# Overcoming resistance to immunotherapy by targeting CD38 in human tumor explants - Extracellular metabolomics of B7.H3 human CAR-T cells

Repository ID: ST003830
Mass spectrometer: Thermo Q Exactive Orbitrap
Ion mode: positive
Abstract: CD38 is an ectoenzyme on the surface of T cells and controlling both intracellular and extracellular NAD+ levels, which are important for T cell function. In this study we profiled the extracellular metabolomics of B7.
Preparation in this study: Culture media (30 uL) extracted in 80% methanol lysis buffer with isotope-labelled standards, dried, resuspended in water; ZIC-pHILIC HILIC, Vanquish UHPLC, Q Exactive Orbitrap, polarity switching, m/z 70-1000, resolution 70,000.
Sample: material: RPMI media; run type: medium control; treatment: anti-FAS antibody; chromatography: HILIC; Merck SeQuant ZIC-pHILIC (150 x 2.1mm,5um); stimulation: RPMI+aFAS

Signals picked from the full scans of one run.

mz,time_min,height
85.076,0.16,3.2e6
130.159,0.92,3.9e6
130.159,1.14,3.6e6
98.071,1.26,4.1e6
73.076,1.26,3.4e6
654.333,1.61,5.5e6
391.285,1.63,3.3e6
742.637,1.67,3.4e6
714.606,1.69,1.3e7
686.574,1.71,1.4e7
119.086,1.73,1.0e7
393.286,1.73,9.7e6
376.260,1.73,4.6e6
685.578,1.73,3.2e6
415.212,1.75,1.1e8
281.138,1.75,5.0e6
417.218,1.75,4.8e6
327.253,1.75,3.3e6
352.160,1.79,3.8e6
149.060,1.81,4.6e7
432.238,1.81,4.3e7
416.215,1.81,2.9e7
315.123,1.81,1.2e7
409.180,1.81,9.9e6
332.149,1.81,9.8e6
437.194,1.81,6.2e6
524.373,1.82,3.8e6
118.065,1.82,3.3e6
218.139,1.84,6.4e6
522.357,1.84,4.3e6
163.076,1.86,3.7e6
369.079,1.88,3.8e6
367.132,1.90,1.9e7
496.341,1.94,5.0e6
438.170,1.96,4.7e6
176.077,1.98,1.1e7
564.359,1.98,3.8e6
335.106,2.00,1.7e9
160.043,2.00,1.2e9
357.088,2.00,2.6e8
691.187,2.00,6.0e7
373.062,2.00,3.1e7
91.054,2.00,1.2e7
142.032,2.00,9.4e6
161.042,2.00,7.4e6
176.071,2.02,6.6e8
114.037,2.02,1.2e8
352.133,2.02,7.7e7
307.111,2.02,3.2e7
189.069,2.02,2.2e7
476.307,2.02,5.9e6
686.231,2.02,4.2e6
520.334,2.02,3.9e6
161.040,2.02,3.3e6
91.053,2.04,3.3e6
432.281,2.07,8.2e6
309.127,2.09,2.4e8
388.254,2.09,1.4e7
343.295,2.09,8.5e6
351.101,2.09,6.7e6
643.226,2.09,3.3e6
228.160,2.11,8.9e7
331.109,2.11,8.3e6
344.228,2.13,1.7e7
327.202,2.13,3.6e6
170.118,2.13,3.3e6
427.154,2.15,1.3e7
300.202,2.17,2.0e7
283.175,2.17,1.4e7
226.071,2.17,4.8e6
190.119,2.17,3.9e6
156.139,2.17,3.4e6
352.133,2.21,7.9e7
192.160,2.21,4.3e7
239.149,2.21,3.4e7
528.181,2.21,2.9e7
353.117,2.21,1.2e7
454.111,2.21,1.1e7
550.163,2.21,8.2e6
256.176,2.21,8.0e6
240.123,2.21,7.8e6
202.087,2.21,4.1e6
325.122,2.21,4.0e6
402.234,2.21,3.2e6
374.171,2.21,3.2e6
112.087,2.23,2.9e7
98.071,2.23,1.6e7
137.082,2.23,1.5e7
140.082,2.23,1.2e7
73.076,2.23,1.1e7
151.098,2.23,9.5e6
124.087,2.23,8.6e6
101.071,2.23,7.8e6
154.098,2.23,7.7e6
136.087,2.23,6.7e6
123.067,2.23,6.5e6
97.076,2.23,6.5e6
122.071,2.23,6.3e6
110.071,2.23,6.2e6
179.093,2.23,6.0e6
